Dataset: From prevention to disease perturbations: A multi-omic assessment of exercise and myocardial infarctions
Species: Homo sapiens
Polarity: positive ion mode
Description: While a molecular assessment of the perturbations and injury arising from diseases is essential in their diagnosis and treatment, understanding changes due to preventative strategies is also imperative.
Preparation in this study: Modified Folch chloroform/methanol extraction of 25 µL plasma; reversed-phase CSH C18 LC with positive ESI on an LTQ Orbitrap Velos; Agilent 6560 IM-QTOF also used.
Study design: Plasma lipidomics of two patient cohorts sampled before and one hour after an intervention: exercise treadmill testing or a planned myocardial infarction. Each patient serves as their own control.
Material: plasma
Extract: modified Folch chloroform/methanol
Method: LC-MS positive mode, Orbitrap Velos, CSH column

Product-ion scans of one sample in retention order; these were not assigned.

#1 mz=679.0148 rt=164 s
|ProductMz|Int.|
|:-:|:-:|
|104.9920|12|
|186.9954|49|
|268.9984|100|

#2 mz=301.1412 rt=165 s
|ProductMz|Int.|
|:-:|:-:|
|136.9405|22|
|202.9604|3|
|218.9067|55|
|245.1173|3|
|269.1019|1|
|283.2128|1|
|284.2152|2|
|301.1393|100|

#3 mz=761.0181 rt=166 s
|ProductMz|Int.|
|:-:|:-:|
|432.9852|6|
|514.9314|17|
|595.4106|3|
|596.9151|100|
|597.5563|2|
|678.9275|48|

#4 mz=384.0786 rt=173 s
|ProductMz|Int.|
|:-:|:-:|
|144.9261|3|
|150.0915|13|
|157.1007|3|
|171.0526|17|
|188.0682|8|
|190.0838|51|
|206.0571|7|
|217.0041|95|
|218.0117|6|
|233.9859|39|
|236.0141|41|
|247.2393|3|
|320.1365|100|
|365.3201|6|
|366.0671|11|

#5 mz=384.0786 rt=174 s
|ProductMz|Int.|
|:-:|:-:|
|206.0374|22|
|216.9521|17|
|233.9376|3|
|235.9665|55|
|320.1023|5|
|366.0327|100|

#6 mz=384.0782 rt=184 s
|ProductMz|Int.|
|:-:|:-:|
|163.1836|3|
|194.2061|4|
|206.0800|15|
|217.0107|15|
|236.0288|39|
|247.2381|4|
|248.0326|2|
|324.1485|3|
|325.2157|2|
|339.9193|11|
|348.1211|3|
|366.0005|100|
|366.6825|5|
|367.3828|6|

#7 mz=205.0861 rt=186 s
|ProductMz|Int.|
|:-:|:-:|
|104.9919|13|
|127.1626|10|
|153.8945|8|
|163.1100|10|
|164.9204|81|
|169.8067|8|
|178.9600|18|
|185.1994|10|
|187.0772|10|
|187.0839|10|
|187.1467|14|
|188.0700|27|
|205.0883|100|

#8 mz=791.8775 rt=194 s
|ProductMz|Int.|
|:-:|:-:|
|477.9066|3|
|558.8525|10|
|572.8961|15|
|686.8412|7|
|700.7057|10|
|718.7974|2|
|731.9641|3|
|773.8124|100|

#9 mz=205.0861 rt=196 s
|ProductMz|Int.|
|:-:|:-:|
|94.9717|9|
|96.9793|8|
|104.9919|17|
|159.0798|10|
|164.9205|60|
|178.9612|19|
|188.0695|15|
|205.0874|100|

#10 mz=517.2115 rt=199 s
|ProductMz|Int.|
|:-:|:-:|
|278.1866|6|
|309.2040|6|
|327.0356|6|
|332.2270|9|
|343.0888|6|
|371.0143|19|
|396.9999|8|
|399.1565|15|
|420.0710|18|
|432.0661|24|
|432.9875|8|
|435.0132|17|
|454.8066|5|
|456.9809|34|
|457.6728|29|
|459.2068|100|
|473.0078|25|
|475.2991|9|
|480.7610|24|
|481.5887|6|
|485.3101|9|
|490.9207|7|
|491.8968|18|
|495.2373|6|
|499.0944|49|
|500.2711|15|
|508.1200|13|
|508.7776|10|

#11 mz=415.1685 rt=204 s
|ProductMz|Int.|
|:-:|:-:|
|178.0206|55|
|223.0333|3|
|310.0752|10|
|312.0896|16|
|355.1370|3|
|370.0511|100|
|370.6802|2|

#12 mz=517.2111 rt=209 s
|ProductMz|Int.|
|:-:|:-:|
|371.1447|7|
|397.1005|4|
|432.0586|3|
|434.8772|3|
|456.9820|13|
|459.1394|100|
|473.1198|3|
|498.8173|4|
|499.4673|12|
|500.2764|2|

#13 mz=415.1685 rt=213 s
|ProductMz|Int.|
|:-:|:-:|
|178.0649|55|
|223.0786|3|
|310.0937|9|
|312.1196|16|
|355.1338|2|
|370.1214|100|

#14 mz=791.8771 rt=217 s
|ProductMz|Int.|
|:-:|:-:|
|478.1172|2|
|558.8047|9|
|572.9230|17|
|664.0785|2|
|686.7596|17|
|700.8702|10|
|706.9715|2|
|710.2066|2|
|718.8716|4|
|729.9793|2|
|731.9182|3|
|747.9480|3|
|773.8444|100|
|774.9625|2|

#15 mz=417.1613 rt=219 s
|ProductMz|Int.|
|:-:|:-:|
|178.0061|34|
|179.0120|26|
|179.9882|16|
|223.0804|2|
|311.0916|8|
|312.0832|6|
|313.0872|16|
|314.1657|6|
|356.1934|3|
|370.0761|12|
|371.0963|100|
|372.0728|43|
|417.1576|15|

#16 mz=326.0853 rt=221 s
|ProductMz|Int.|
|:-:|:-:|
|95.1256|11|
|111.0545|4|
|137.0198|4|
|156.1677|9|
|157.0588|5|
|170.2167|10|
|201.2337|5|
|224.1236|5|
|225.1865|8|
|229.2461|5|
|237.2427|10|
|240.9975|7|
|244.0781|7|
|247.0820|5|
|253.2517|14|
|254.1096|11|
|266.1232|14|
|267.2640|22|
|268.1342|16|
|280.2939|4|
|281.2821|13|
|282.0786|17|
|283.3522|4|
|287.9843|15|
|307.2037|49|
|308.1893|100|
|309.2910|17|
|321.2632|5|

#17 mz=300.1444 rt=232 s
|ProductMz|Int.|
|:-:|:-:|
|122.0388|4|
|149.0797|9|
|167.9901|6|
|198.2062|3|
|199.1845|20|
|200.1461|4|
|205.1713|6|
|209.2376|6|
|217.9772|3|
|219.1895|4|
|226.9966|7|
|229.0850|5|
|240.0125|12|
|241.0561|6|
|242.0530|3|
|242.8192|6|
|245.1366|8|
|253.2136|5|
|254.0050|10|
|255.9472|21|
|256.7924|8|
|258.1905|5|
|263.0780|5|
|264.2043|6|
|273.0503|5|
|281.2574|23|
|282.0902|67|
|283.1787|100|

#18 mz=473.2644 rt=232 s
|ProductMz|Int.|
|:-:|:-:|
|92.0091|4|
|112.8676|5|
|164.9198|4|
|164.9290|5|
|251.7152|4|
|255.8667|4|
|269.9838|4|
|308.8349|5|
|353.0284|14|
|357.1460|12|
|375.0082|100|
|402.1377|4|
|411.1547|5|
|414.9668|11|
|437.2639|5|
|453.3467|4|

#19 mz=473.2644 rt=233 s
|ProductMz|Int.|
|:-:|:-:|
|315.0799|9|
|353.2652|6|
|357.1196|13|
|374.3062|14|
|375.0119|62|
|375.9499|7|
|385.2421|6|
|388.0198|11|
|388.9100|10|
|391.0629|17|
|398.9888|10|
|409.7011|12|
|411.3269|8|
|413.1476|66|
|415.0826|38|
|415.9851|6|
|417.1514|11|
|427.3839|9|
|428.2520|6|
|429.0885|16|
|429.9853|6|
|437.2406|43|
|446.7788|8|
|454.5574|26|
|455.3236|100|
|456.1980|37|
|456.9037|6|
|465.0999|6|

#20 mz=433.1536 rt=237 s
|ProductMz|Int.|
|:-:|:-:|
|159.0769|4|
|187.1179|3|
|215.0980|12|
|222.9330|10|
|245.0056|11|
|271.2916|5|
|279.0211|36|
|289.0896|2|
|321.0665|47|
|322.9176|11|
|335.2252|41|
|372.9633|4|
|377.0548|100|
|377.7764|2|
|388.8548|3|
|396.2648|4|
|397.3125|10|
|414.4253|9|
|415.3869|21|
|416.3530|6|
|433.1566|41|

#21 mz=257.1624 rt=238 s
|ProductMz|Int.|
|:-:|:-:|
|81.0266|6|
|85.0843|7|
|123.1332|4|
|125.1529|5|
|147.1346|6|
|159.1178|34|
|161.1116|5|
|170.1770|6|
|177.1549|3|
|179.2091|3|
|185.1353|4|
|191.2411|3|
|193.1675|9|
|196.9161|15|
|199.1544|13|
|199.9929|3|
|201.1865|3|
|211.1659|10|
|213.1937|15|
|214.0747|8|
|214.9788|4|
|220.1439|3|
|221.0877|12|
|222.2217|12|
|234.0746|4|
|239.0686|100|
|240.2194|23|
|249.0845|7|

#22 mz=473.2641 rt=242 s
|ProductMz|Int.|
|:-:|:-:|
|119.0854|26|
|128.9536|9|
|169.0378|5|
|201.0312|5|
|265.2634|6|
|301.7628|6|
|306.8654|8|
|353.0273|12|
|357.1458|9|
|362.7496|6|
|375.0084|100|
|414.9605|11|
|420.7296|5|
|423.1902|5|

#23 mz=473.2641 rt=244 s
|ProductMz|Int.|
|:-:|:-:|
|175.1672|7|
|199.1830|9|
|301.0837|9|
|307.0187|8|
|309.9229|7|
|321.0555|8|
|327.0268|11|
|343.0930|11|
|353.1932|8|
|355.0338|9|
|357.3194|12|
|375.0429|58|
|388.9822|8|
|391.0280|29|
|409.3063|9|
|412.3594|15|
|413.1503|41|
|414.1998|10|
|415.1283|70|
|417.3098|9|
|425.1516|11|
|427.0617|8|
|429.4608|10|
|431.9686|6|
|437.1727|66|
|454.4852|31|
|455.2634|100|
|456.1138|29|

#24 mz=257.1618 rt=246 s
|ProductMz|Int.|
|:-:|:-:|
|81.0942|5|
|97.0119|5|
|103.1290|6|
|121.0371|8|
|123.0039|7|
|131.0927|8|
|133.0262|11|
|147.1931|5|
|153.2005|4|
|155.1878|3|
|157.0666|3|
|159.1131|100|
|170.2175|7|
|171.1418|4|
|184.1794|12|
|187.2041|7|
|195.0827|3|
|197.0150|48|
|199.1447|8|
|201.0314|5|
|203.1300|9|
|211.1158|4|
|212.8683|12|
|221.2657|7|
|225.0318|5|
|238.2615|10|
|239.1912|92|
|240.1936|23|

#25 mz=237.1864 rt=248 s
|ProductMz|Int.|
|:-:|:-:|
|86.1162|100|
|87.0969|62|

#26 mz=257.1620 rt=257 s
|ProductMz|Int.|
|:-:|:-:|
|91.1259|4|
|95.0895|3|
|101.0447|5|
|102.0607|2|
|111.1346|3|
|115.0102|2|
|117.0347|8|
|133.1266|2|
|135.1601|4|
|151.0972|3|
|155.1136|9|
|159.0939|6|
|161.0126|6|
|171.1569|7|
|183.1416|12|
|185.0617|13|
|197.0418|41|
|199.1008|2|
|201.0562|10|
|210.1840|2|
|211.1416|14|
|214.1237|3|
|221.0139|9|
|222.2153|21|
|225.0051|4|
|238.1658|11|
|239.1211|100|
|240.1615|32|

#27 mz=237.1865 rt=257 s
|ProductMz|Int.|
|:-:|:-:|
|131.0396|10|
|228.1693|10|
|237.1857|100|

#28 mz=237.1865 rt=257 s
|ProductMz|Int.|
|:-:|:-:|
|86.1114|100|
|87.1028|60|

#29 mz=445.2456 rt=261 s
|ProductMz|Int.|
|:-:|:-:|
|116.9800|16|
|128.9529|21|
|142.9449|14|
|164.9249|15|
|204.9407|34|
|275.0473|17|
|300.1421|34|
|327.1632|15|
|337.3538|16|
|341.0183|49|
|445.2440|100|

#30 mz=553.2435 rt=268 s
|ProductMz|Int.|
|:-:|:-:|
|123.1192|5|
|136.9594|6|
|155.0433|7|
|195.0420|15|
|367.7508|6|
|369.1876|11|
|413.1554|23|
|413.8616|8|
|414.1600|9|
|439.1275|37|
|493.0665|8|
|495.1900|100|
|504.2613|6|
|514.3434|6|
|533.4329|6|

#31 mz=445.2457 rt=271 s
|ProductMz|Int.|
|:-:|:-:|
|177.1044|5|
|291.0994|5|
|312.9649|5|
|325.2354|7|
|329.1564|5|
|333.1686|6|
|343.2247|6|
|347.2236|5|
|357.2167|8|
|359.0883|7|
|360.0787|8|
|362.9635|17|
|381.4661|8|
|384.3431|5|
|384.9846|12|
|385.8448|6|
|387.1146|15|
|388.3083|5|
|399.4254|9|
|400.6840|5|
|401.7243|5|
|408.4504|9|
|409.1855|14|
|410.2716|5|
|412.9669|8|
|426.3394|22|
|427.3084|68|
|429.0699|100|

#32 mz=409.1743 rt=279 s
|ProductMz|Int.|
|:-:|:-:|
|173.2152|6|
|187.1620|13|
|213.1840|5|
|263.2386|10|
|283.1974|12|
|320.9424|5|
|324.0585|8|
|326.9229|25|
|341.8539|11|
|345.3491|9|
|348.6960|20|
|349.7722|9|
|350.9544|23|
|353.1747|6|
|356.1057|6|
|363.2369|24|
|364.7154|14|
|366.0451|6|
|367.3098|8|
|369.1479|5|
|373.1051|25|
|373.9127|9|
|382.9551|7|
|389.0988|7|
|390.4709|46|
|391.3006|100|
|392.3162|14|
|393.2669|7|

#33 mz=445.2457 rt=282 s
|ProductMz|Int.|
|:-:|:-:|
|202.9816|4|
|263.0444|4|
|271.7215|4|
|293.2000|4|
|295.1339|4|
|305.3151|4|
|309.2443|5|
|325.2183|6|
|333.1287|22|
|341.0797|4|
|345.0180|4|
|346.9265|6|
|357.3207|7|
|360.1009|9|
|361.0505|4|
|362.9455|14|
|369.3231|11|
|385.0708|16|
|386.9626|14|
|399.2311|6|
|401.3803|5|
|402.8910|4|
|407.0468|4|
|409.0910|19|
|410.1136|4|
|427.4051|86|
|428.9907|100|
|436.8474|8|

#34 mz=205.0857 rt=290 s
|ProductMz|Int.|
|:-:|:-:|
|136.0290|13|
|149.1300|15|
|178.9596|17|
|187.1494|22|
|205.0862|100|

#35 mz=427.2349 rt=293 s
|ProductMz|Int.|
|:-:|:-:|
|111.0958|7|
|129.1078|5|
|185.1231|47|
|203.1746|15|
|205.0820|3|
|209.1850|2|
|255.2796|4|
|269.2669|54|
|287.2839|12|
|293.2472|3|
|297.3069|19|
|315.1967|100|
|327.3265|3|
|329.1706|5|
|334.3291|7|
|338.4190|5|
|339.3032|3|
|343.1376|4|
|344.9249|8|
|366.9670|6|
|369.0979|8|
|381.3171|4|
|383.1479|7|
|391.1519|2|
|399.3425|3|
|408.6571|11|
|409.4025|43|
|410.3646|35|

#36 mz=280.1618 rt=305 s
|ProductMz|Int.|
|:-:|:-:|
|109.0374|2|
|128.0503|3|
|137.1490|2|
|149.0267|7|
|150.0175|7|
|151.1717|3|
|156.1624|3|
|163.1358|3|
|164.2054|2|
|165.2018|5|
|178.1733|3|
|182.1794|3|
|184.2208|3|
|198.2423|3|
|204.9885|15|
|206.0537|38|
|210.1544|3|
|223.2343|2|
|244.2249|24|
|245.1958|41|
|261.2127|6|
|262.2223|68|
|263.1955|100|

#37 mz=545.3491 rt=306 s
|ProductMz|Int.|
|:-:|:-:|
|249.9017|66|
|265.1848|13|
|267.9991|11|
|318.2786|47|
|319.2010|15|
|321.0874|11|
|360.1725|10|
|394.2141|14|
|424.4254|13|
|447.1623|19|
|450.2780|19|
|459.9685|36|
|460.9884|28|
|462.9227|14|
|471.0955|16|
|483.0215|11|
|485.1268|81|
|486.2238|20|
|487.2158|67|
|489.1801|16|
|501.0302|20|
|502.0633|11|
|502.8818|19|
|507.1509|16|
|508.9989|53|
|526.2756|23|
|527.2645|100|
|528.0453|66|

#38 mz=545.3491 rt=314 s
|ProductMz|Int.|
|:-:|:-:|
|164.9832|19|
|249.9259|93|
|318.2660|34|
|319.1105|16|
|321.1397|14|
|400.2211|17|
|405.0119|16|
|413.0318|20|
|425.1510|67|
|457.0682|15|
|460.1668|44|
|463.1742|77|
|482.0394|18|
|484.5380|21|
|485.1494|65|
|487.0414|83|
|498.0877|38|
|499.6939|26|
|501.1859|14|
|503.1421|16|
|507.2364|24|
|508.5991|41|
|509.2873|17|
|524.9748|15|
|526.4672|96|
|527.3451|100|
|528.2752|57|
|536.0381|30|

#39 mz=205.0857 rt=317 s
|ProductMz|Int.|
|:-:|:-:|
|123.1637|15|
|146.1914|19|
|158.2080|19|
|166.9740|17|
|205.0880|100|

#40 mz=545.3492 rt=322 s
|ProductMz|Int.|
|:-:|:-:|
|219.0776|8|
|227.1311|22|
|249.8887|35|
|301.9878|11|
|313.9294|11|
|323.1811|10|
|377.6690|11|
|404.2942|16|
|415.2602|8|
|445.0931|23|
|460.2099|29|
|463.1090|10|
|471.3692|14|
|479.2513|11|
|485.0850|99|
|486.2400|9|
|487.3228|31|
|488.1702|28|
|501.2101|22|
|506.5007|10|
|509.1073|13|
|509.9929|8|
|515.7322|10|
|523.1707|9|
|526.4496|61|
|527.3004|100|
|528.3589|16|
|537.4293|21|

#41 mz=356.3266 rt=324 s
|ProductMz|Int.|
|:-:|:-:|
|121.8542|23|
|128.9538|31|
|197.9653|22|
|249.8673|20|
|294.8766|18|
|296.9857|31|
|299.1142|20|
|311.0010|29|
|311.2914|20|
|318.2393|100|
|319.0016|19|

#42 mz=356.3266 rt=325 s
|ProductMz|Int.|
|:-:|:-:|
|181.0528|10|
|200.0396|9|
|238.2799|10|
|263.2767|9|
|266.1756|12|
|270.2543|9|
|271.8877|8|
|283.1588|9|
|285.9438|10|
|292.1376|10|
|296.1939|32|
|296.9567|28|
|298.1446|22|
|300.1654|10|
|310.3045|10|
|311.2568|39|
|312.0282|33|
|314.1013|18|
|315.0772|14|
|318.2346|57|
|319.3025|11|
|320.1682|39|
|321.1380|8|
|330.1826|10|
|330.8100|9|
|338.0686|90|
|339.1991|100|
|341.0030|11|

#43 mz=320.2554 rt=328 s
|ProductMz|Int.|
|:-:|:-:|
|263.0245|100|
|264.0498|48|
|301.3047|3|
|302.2134|2|
|303.2596|2|

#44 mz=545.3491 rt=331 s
|ProductMz|Int.|
|:-:|:-:|
|167.9895|9|
|184.0857|53|
|186.0658|20|
|211.0540|8|
|284.2304|8|
|318.2457|12|
|340.9498|9|
|345.3130|9|
|357.3295|8|
|369.2516|7|
|386.7755|9|
|408.8235|7|
|415.2551|10|
|444.9166|24|
|447.3129|10|
|460.1108|13|
|482.5061|10|
|485.0740|100|
|485.9133|8|
|487.0193|20|
|488.0353|20|
|501.0515|21|
|503.2118|23|
|509.0297|7|
|509.8374|7|
|524.3524|7|
|526.3646|14|
|527.2172|28|

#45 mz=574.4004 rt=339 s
|ProductMz|Int.|
|:-:|:-:|
|319.2964|9|
|351.3439|5|
|433.2786|7|
|438.9509|7|
|448.2493|5|
|455.1888|20|
|485.3523|8|
|487.2599|27|
|488.2773|57|
|492.9097|8|
|495.4146|10|
|511.3093|6|
|514.0930|34|
|515.5373|18|
|516.3792|7|
|517.8915|21|
|528.3085|5|
|529.2741|5|
|530.5483|17|
|533.2963|6|
|538.2876|6|
|539.2188|6|
|540.8025|32|
|544.9387|5|
|555.4188|45|
|556.4139|100|
|557.5329|15|
|565.5679|12|

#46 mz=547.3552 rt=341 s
|ProductMz|Int.|
|:-:|:-:|
|249.9163|5|
|323.1942|2|
|371.2416|5|
|403.4445|3|
|416.0613|2|
|431.2203|2|
|442.7223|3|
|465.1217|3|
|486.5130|9|
|487.3076|11|
|488.5262|5|
|491.2112|2|
|503.3226|4|
|516.0044|4|
|528.6248|28|
|529.4116|100|
|530.3378|55|
|531.3948|2|
|538.5455|21|

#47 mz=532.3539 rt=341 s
|ProductMz|Int.|
|:-:|:-:|
|319.1093|4|
|375.1718|100|
|431.2342|86|
|487.2968|31|
|532.3547|5|

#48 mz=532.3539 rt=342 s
|ProductMz|Int.|
|:-:|:-:|
|431.1825|24|
|487.2612|100|
|487.9672|2|

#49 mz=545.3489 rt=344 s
|ProductMz|Int.|
|:-:|:-:|
|184.0598|38|
|185.0444|5|
|186.0890|5|
|187.1990|4|
|210.9417|7|
|215.9930|3|
|227.2530|2|
|345.2702|5|
|430.9359|3|
|487.2187|22|
|488.3295|5|
|489.2673|9|
|517.5471|4|
|526.3536|100|
|527.3986|80|
|529.1102|3|

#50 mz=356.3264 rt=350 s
|ProductMz|Int.|
|:-:|:-:|
|97.0699|13|
|192.2235|6|
|196.0965|6|
|199.1464|31|
|200.0759|5|
|211.2538|7|
|215.1685|15|
|221.1324|10|
|241.2607|9|
|255.1548|79|
|256.1977|68|
|264.2125|23|
|266.2149|10|
|280.2085|6|
|283.0903|9|
|286.1184|12|
|296.3326|13|
|297.1593|10|
|300.2354|48|
|312.0953|18|
|313.3207|19|
|314.1388|6|
|318.3781|56|
|326.6833|30|
|337.2746|8|
|338.3306|100|
|339.2722|50|
|347.3193|16|

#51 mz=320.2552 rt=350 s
|ProductMz|Int.|
|:-:|:-:|
|263.0266|100|
|263.9791|36|
